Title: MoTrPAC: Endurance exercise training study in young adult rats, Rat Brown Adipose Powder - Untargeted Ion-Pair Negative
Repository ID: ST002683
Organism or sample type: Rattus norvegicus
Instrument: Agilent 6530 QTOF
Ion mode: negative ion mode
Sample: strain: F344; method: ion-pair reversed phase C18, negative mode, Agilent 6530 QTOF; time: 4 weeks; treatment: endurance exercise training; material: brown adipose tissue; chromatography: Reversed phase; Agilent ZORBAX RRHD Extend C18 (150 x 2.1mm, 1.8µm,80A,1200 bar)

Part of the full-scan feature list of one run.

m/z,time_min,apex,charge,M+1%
958.991,14.25,2.3e3,-,-
583.257,14.27,5.9e3,1,36
952.998,14.27,4.7e3,-,-
1146.010,14.27,3.8e3,-,-
1146.996,14.27,3.7e3,-,-
1154.999,14.27,3.7e3,-,-
1106.990,14.27,3.6e3,-,-
1169.003,14.27,3.6e3,1,85
1074.994,14.27,3.6e3,1,92
1184.999,14.27,3.6e3,-,-
1137.000,14.27,3.6e3,1,102
1050.991,14.27,3.5e3,-,-
1177.006,14.27,3.4e3,-,-
1040.002,14.27,3.4e3,-,-
1088.005,14.27,3.4e3,-,-
1152.014,14.27,3.4e3,-,-
1112.993,14.27,3.3e3,-,-
1028.002,14.27,3.2e3,-,-
978.002,14.27,3.2e3,-,-
1068.993,14.27,3.2e3,1,100
1188.992,14.27,3.0e3,-,-
1002.990,14.27,2.9e3,-,-
925.995,14.27,2.5e3,-,-
231.934,14.28,6.3e3,-,-
992.255,14.28,5.1e3,1,44
516.230,14.28,3.9e3,-,-
990.001,14.28,3.7e3,-,-
1131.006,14.28,3.6e3,-,-
295.216,14.28,3.6e3,-,-
1050.003,14.28,3.4e3,-,-
1102.007,14.28,3.2e3,-,-
1096.996,14.28,3.2e3,1,107
1044.001,14.28,3.1e3,-,-
969.997,14.28,3.0e3,-,-
1046.014,14.28,3.0e3,-,-
1113.001,14.28,3.0e3,-,-
771.153,14.28,2.7e3,-,-
100.930,14.28,2.6e3,-,-
1009.000,14.28,2.4e3,-,-
686.177,14.28,2.4e3,-,-
401.881,14.30,1.2e4,-,-
494.258,14.30,5.7e3,-,-
1092.006,14.30,3.8e3,-,-
1196.015,14.30,3.6e3,-,-
1108.010,14.30,3.5e3,-,-
1080.004,14.30,3.4e3,-,-
1188.013,14.30,3.2e3,-,-
1096.012,14.30,3.1e3,-,-
1024.000,14.30,3.1e3,-,-
975.997,14.30,3.0e3,-,-
1035.996,14.30,2.9e3,-,-
468.265,14.30,2.7e3,-,-
954.991,14.30,2.5e3,-,-
1018.980,14.30,2.5e3,-,-
944.964,14.30,2.4e3,-,-
572.288,14.32,6.2e3,1,43
1026.001,14.32,3.8e3,-,-
1078.004,14.32,3.8e3,-,-
1144.014,14.32,3.5e3,-,-
1116.007,14.32,3.4e3,-,-
329.194,14.32,3.4e3,-,-
1190.012,14.32,3.4e3,-,-
1090.007,14.32,3.4e3,-,-
1024.994,14.32,3.3e3,-,-
972.000,14.32,3.3e3,-,-
1162.010,14.32,3.0e3,1,116
1154.011,14.32,3.0e3,-,-
987.999,14.32,2.9e3,-,-
972.235,14.33,1.0e4,1,43
266.201,14.33,5.8e3,-,-
1062.002,14.33,3.7e3,-,-
1102.997,14.33,3.7e3,1,94
1110.007,14.33,3.7e3,-,-
1003.997,14.33,3.7e3,-,-
527.295,14.33,3.6e3,-,-
1126.008,14.33,3.4e3,-,-
1060.003,14.33,3.4e3,-,-
1118.010,14.33,3.4e3,-,-
1124.004,14.33,3.4e3,-,-
1048.003,14.33,3.4e3,-,-
1158.997,14.33,3.3e3,-,-
1192.011,14.33,3.2e3,-,-
1082.009,14.33,3.2e3,-,-
1132.014,14.33,3.2e3,-,-
1114.011,14.33,3.1e3,-,-
1029.999,14.33,3.1e3,-,-
1008.002,14.33,2.9e3,-,-
959.999,14.33,2.8e3,-,-
402.280,14.33,2.8e3,-,-
985.998,14.33,2.8e3,-,-
964.987,14.33,2.7e3,-,-
456.289,14.33,2.7e3,-,-
990.994,14.33,2.6e3,-,-
994.217,14.33,2.5e3,1,54
1008.989,14.33,2.4e3,-,-
1166.011,14.35,3.8e3,-,-
1106.007,14.35,3.7e3,-,-
1034.003,14.35,3.7e3,-,-
1186.013,14.35,3.6e3,-,-
1016.002,14.35,3.5e3,-,-
744.927,14.35,3.4e3,-,-
1134.010,14.35,3.3e3,-,-
981.993,14.35,3.3e3,-,-
1022.002,14.35,3.0e3,-,-
973.998,14.35,2.8e3,1,83
957.999,14.35,2.7e3,-,-
999.999,14.35,2.7e3,1,98
968.988,14.35,2.5e3,-,-
940.001,14.35,2.4e3,-,-
941.995,14.35,2.4e3,1,80
1002.996,14.35,2.4e3,-,-
498.277,14.35,2.3e3,-,-
859.965,14.37,5.5e3,1,28
1100.007,14.37,3.9e3,-,-
1180.010,14.37,3.7e3,-,-
1032.009,14.37,3.6e3,-,-
1182.012,14.37,3.5e3,-,-
1072.004,14.37,3.4e3,-,-
1009.999,14.37,3.3e3,-,-
1176.012,14.37,3.3e3,-,-
1086.006,14.37,3.3e3,-,-
1074.004,14.37,3.2e3,-,-
1042.003,14.37,3.0e3,-,-
1114.881,14.37,2.9e3,-,-
1040.998,14.37,2.9e3,-,-
141.012,14.37,2.8e3,-,-
1091.000,14.37,2.8e3,-,-
935.994,14.37,2.3e3,-,-
435.086,14.38,9.8e3,-,-
605.035,14.38,9.3e3,1,16
520.060,14.38,9.3e3,-,-
690.009,14.38,7.0e3,-,-
389.294,14.38,7.0e3,-,-
774.984,14.38,6.0e3,-,-
307.147,14.38,4.4e3,-,-
755.218,14.38,3.8e3,-,-
1019.999,14.38,3.7e3,-,-
1029.910,14.38,3.0e3,-,-
1064.008,14.38,3.0e3,-,-
1189.001,14.38,2.9e3,-,-
994.002,14.38,2.9e3,-,-
951.993,14.38,2.6e3,-,-
440.143,14.40,6.5e3,1,38
309.142,14.40,5.3e3,-,-
567.296,14.40,4.5e3,-,-
267.186,14.40,4.1e3,-,-
1122.008,14.40,3.7e3,-,-
1052.003,14.40,3.7e3,-,-
1174.019,14.40,3.5e3,-,-
1156.010,14.40,3.4e3,1,102
1194.018,14.40,3.4e3,-,-
670.241,14.40,3.4e3,-,-
1036.007,14.40,3.4e3,-,-
1006.000,14.40,3.3e3,-,-
1128.007,14.40,3.2e3,-,-
925.166,14.40,3.1e3,-,-
840.190,14.40,3.1e3,-,-
1068.008,14.40,3.1e3,-,-
609.276,14.40,3.1e3,-,-
1178.011,14.40,3.0e3,-,-
921.998,14.40,2.5e3,-,-
277.137,14.42,4.9e3,-,-
1150.011,14.42,3.8e3,-,-
1018.277,14.42,3.3e3,1,36
1058.004,14.42,3.2e3,-,-
1066.005,14.42,3.2e3,-,-
1184.014,14.42,3.2e3,-,-
1056.006,14.42,3.2e3,-,-
1120.011,14.42,3.0e3,-,-
1011.997,14.42,2.9e3,-,-
963.996,14.42,2.8e3,-,-
937.993,14.42,2.5e3,-,-
949.990,14.42,2.4e3,-,-
503.297,14.43,1.0e4,1,33
566.292,14.43,4.4e3,-,-
1142.009,14.43,3.7e3,-,-
970.219,14.43,3.7e3,1,54
1112.010,14.43,3.7e3,-,-
1122.986,14.43,3.5e3,-,-
1046.001,14.43,3.3e3,-,-
1002.001,14.43,3.3e3,-,-
1044.004,14.43,3.2e3,-,-
995.993,14.43,3.2e3,-,-
991.999,14.43,2.8e3,-,-
933.996,14.43,2.6e3,-,-
332.178,14.43,2.3e3,-,-
891.967,14.45,1.0e4,-,-
520.269,14.45,8.5e3,1,41
787.221,14.45,6.4e3,1,41
702.247,14.45,6.2e3,1,36
1061.915,14.45,5.8e3,-,-
1146.888,14.45,4.9e3,-,-
542.251,14.45,4.3e3,-,-
494.312,14.45,3.6e3,-,-
589.368,14.45,3.5e3,-,-
1084.004,14.45,3.5e3,-,-
1127.114,14.45,3.2e3,1,54
1160.008,14.45,3.2e3,-,-
1164.014,14.45,3.0e3,-,-
931.990,14.45,2.8e3,-,-
251.192,14.45,2.4e3,-,-
929.995,14.45,2.3e3,1,73
806.989,14.47,1.3e4,1,26
503.362,14.47,9.8e3,1,29
976.947,14.47,7.3e3,-,-
617.271,14.47,7.1e3,1,47
872.195,14.47,6.7e3,1,45
1042.142,14.47,6.5e3,1,26
595.290,14.47,5.5e3,-,-
957.169,14.47,4.9e3,1,47
379.142,14.47,4.6e3,-,-
365.220,14.47,3.6e3,-,-
1130.011,14.47,3.6e3,-,-
1136.011,14.47,3.3e3,-,-
977.988,14.47,3.2e3,-,-
965.998,14.47,2.8e3,-,-
993.992,14.47,2.5e3,-,-
913.994,14.47,2.3e3,-,-
893.986,14.47,2.3e3,-,-
472.322,14.48,3.6e3,-,-
1168.012,14.48,3.3e3,-,-
955.996,14.48,2.6e3,-,-
243.188,14.50,8.7e3,-,-
794.923,14.50,3.4e3,-,-
1108.000,14.50,3.2e3,-,-
1065.999,14.50,2.9e3,-,-
1114.001,14.50,2.7e3,-,-
1198.011,14.52,3.0e3,-,-
1063.998,14.52,2.7e3,-,-
1044.295,14.53,9.5e3,1,47
388.232,14.53,8.5e3,-,-
617.253,14.53,6.7e3,-,-
489.349,14.53,4.5e3,-,-
291.186,14.53,4.3e3,-,-
1094.007,14.53,3.4e3,-,-
873.982,14.53,3.1e3,1,51
534.077,14.53,3.0e3,-,-
1102.003,14.53,2.9e3,-,-
1066.276,14.53,2.7e3,-,-
570.309,14.53,2.6e3,1,49
1160.989,14.53,2.5e3,-,-
564.296,14.55,6.1e3,-,-
283.253,14.55,2.8e3,-,-
1131.998,14.55,2.5e3,-,-
1045.996,14.55,2.4e3,-,-
498.322,14.55,2.3e3,-,-
611.360,14.57,5.3e3,-,-
334.195,14.57,5.1e3,-,-
283.229,14.57,4.9e3,-,-
581.314,14.57,4.5e3,-,-
1023.990,14.57,2.8e3,-,-
683.235,14.58,1.1e4,1,29
223.163,14.58,7.4e3,-,-
905.983,14.58,7.2e3,1,34
974.258,14.58,5.9e3,1,43
990.963,14.58,5.8e3,-,-
768.209,14.58,5.3e3,-,-
573.357,14.58,3.5e3,-,-
853.185,14.58,3.3e3,-,-
1075.962,14.58,3.3e3,-,-
1194.004,14.58,2.6e3,-,-
938.158,14.58,2.5e3,-,-
821.007,14.60,8.8e3,1,30
529.314,14.60,8.8e3,1,36
592.310,14.60,3.1e3,-,-
1154.002,14.60,3.0e3,-,-
1160.913,14.60,2.9e3,-,-
227.194,14.62,9.9e3,-,-
745.444,14.62,8.6e3,1,49
518.253,14.62,8.6e3,-,-
505.328,14.62,8.6e3,-,-
767.424,14.62,4.6e3,-,-
449.103,14.62,4.6e3,-,-
844.920,14.62,4.3e3,-,-
737.412,14.62,4.2e3,-,-
754.497,14.62,4.2e3,-,-
527.309,14.62,3.9e3,-,-
688.202,14.62,3.8e3,-,-
810.571,14.62,2.9e3,-,-
773.177,14.62,2.8e3,-,-
393.159,14.63,1.1e4,-,-
293.170,14.63,9.2e3,-,-
557.410,14.63,7.2e3,1,34
1155.153,14.63,3.7e3,1,36
736.033,14.66,1.2e4,1,25
789.219,14.66,9.4e3,-,-
611.298,14.66,5.6e3,-,-
612.363,14.66,3.0e3,-,-
422.218,14.68,7.8e3,-,-
809.572,14.68,5.6e3,-,-
398.135,14.68,5.1e3,-,-
567.086,14.68,5.1e3,-,-
816.259,14.68,4.6e3,-,-
374.152,14.68,3.6e3,-,-
730.597,14.68,3.6e3,-,-
647.308,14.68,3.6e3,-,-
565.314,14.68,3.0e3,-,-
402.286,14.68,2.4e3,-,-
822.586,14.68,2.3e3,-,-
498.264,14.71,6.5e3,-,-
953.447,14.73,1.0e4,-,-
474.263,14.73,7.0e3,-,-
496.312,14.73,6.4e3,-,-
298.156,14.73,6.1e3,-,-
932.467,14.73,5.5e3,-,-
540.315,14.73,4.7e3,1,36
1123.403,14.73,4.3e3,-,-
562.297,14.73,2.5e3,-,-
493.338,14.73,2.4e3,-,-
959.200,14.75,1.1e4,1,47
579.306,14.75,8.0e3,-,-
567.355,14.75,6.8e3,1,53
485.279,14.75,5.3e3,-,-
1129.153,14.75,5.2e3,-,-
494.331,14.75,3.2e3,-,-
130.944,14.76,7.9e3,-,-
1044.172,14.76,7.0e3,-,-
573.324,14.76,3.1e3,-,-
653.245,14.78,7.1e3,-,-
850.218,14.78,6.4e3,-,-
486.876,14.78,5.1e3,-,-
253.217,14.78,4.9e3,-,-
677.291,14.78,4.1e3,-,-
571.854,14.78,4.1e3,-,-
656.830,14.78,3.9e3,-,-
489.366,14.78,3.7e3,-,-
561.358,14.78,3.5e3,-,-
894.946,14.78,3.0e3,-,-
945.479,14.78,2.4e3,-,-
826.785,14.78,2.4e3,-,-
765.243,14.80,1.1e4,-,-
557.426,14.80,6.7e3,1,45
434.237,14.80,4.8e3,-,-
741.806,14.80,3.3e3,-,-
570.328,14.80,3.1e3,-,-
467.311,14.80,2.4e3,-,-
665.095,14.81,7.2e3,-,-
694.233,14.81,4.9e3,1,40
401.898,14.81,3.8e3,-,-
835.049,14.81,3.5e3,1,29
920.028,14.81,2.9e3,1,46
921.482,14.81,2.5e3,-,-
580.117,14.83,1.2e4,-,-
531.273,14.83,1.2e4,1,43
410.237,14.83,1.2e4,-,-
1018.408,14.83,3.5e3,-,-
925.167,14.83,3.1e3,-,-
620.219,14.83,3.0e3,-,-
587.393,14.83,3.0e3,-,-
337.185,14.83,2.4e3,-,-
826.469,14.85,1.3e4,1,52
552.331,14.85,1.0e4,1,30
651.376,14.85,7.2e3,-,-
869.522,14.85,6.9e3,-,-
407.188,14.85,6.4e3,1,29
755.210,14.85,6.1e3,-,-
535.240,14.85,5.7e3,-,-
295.228,14.85,5.6e3,-,-
848.453,14.85,5.0e3,1,46
471.214,14.85,5.0e3,-,-
1001.563,14.85,4.2e3,-,-
840.188,14.85,4.0e3,-,-
412.163,14.85,3.1e3,-,-
933.431,14.85,2.9e3,-,-
115.921,14.85,2.7e3,-,-
818.501,14.85,2.5e3,-,-
1038.472,14.85,2.4e3,1,52
976.306,14.86,1.1e4,1,43
557.385,14.86,1.1e4,1,31
1019.610,14.86,1.0e4,1,54
592.251,14.86,8.3e3,1,34
645.307,14.86,7.8e3,1,38
378.157,14.86,4.6e3,-,-
669.297,14.86,3.3e3,-,-
833.465,14.86,3.2e3,-,-
677.231,14.86,2.8e3,-,-
461.288,14.86,2.6e3,-,-
531.348,14.88,9.0e3,1,29
995.611,14.88,7.6e3,-,-
646.234,14.88,6.1e3,1,29
802.470,14.88,5.4e3,1,46
1185.631,14.88,4.7e3,1,60
566.331,14.88,3.5e3,-,-
1104.589,14.88,3.5e3,-,-
977.564,14.88,3.0e3,-,-
824.453,14.88,2.8e3,-,-
836.254,14.90,1.2e4,1,28
929.495,14.90,9.1e3,1,46
921.232,14.90,7.2e3,1,35
568.311,14.90,6.2e3,1,34
1101.656,14.90,6.2e3,-,-
594.343,14.90,5.3e3,-,-
1014.472,14.90,4.8e3,1,54
1006.211,14.90,4.2e3,-,-
581.120,14.90,3.3e3,1,39
1099.449,14.90,3.1e3,-,-
415.354,14.90,3.0e3,-,-
1091.186,14.90,2.5e3,-,-
661.354,14.90,2.3e3,-,-
303.233,14.91,5.8e3,-,-
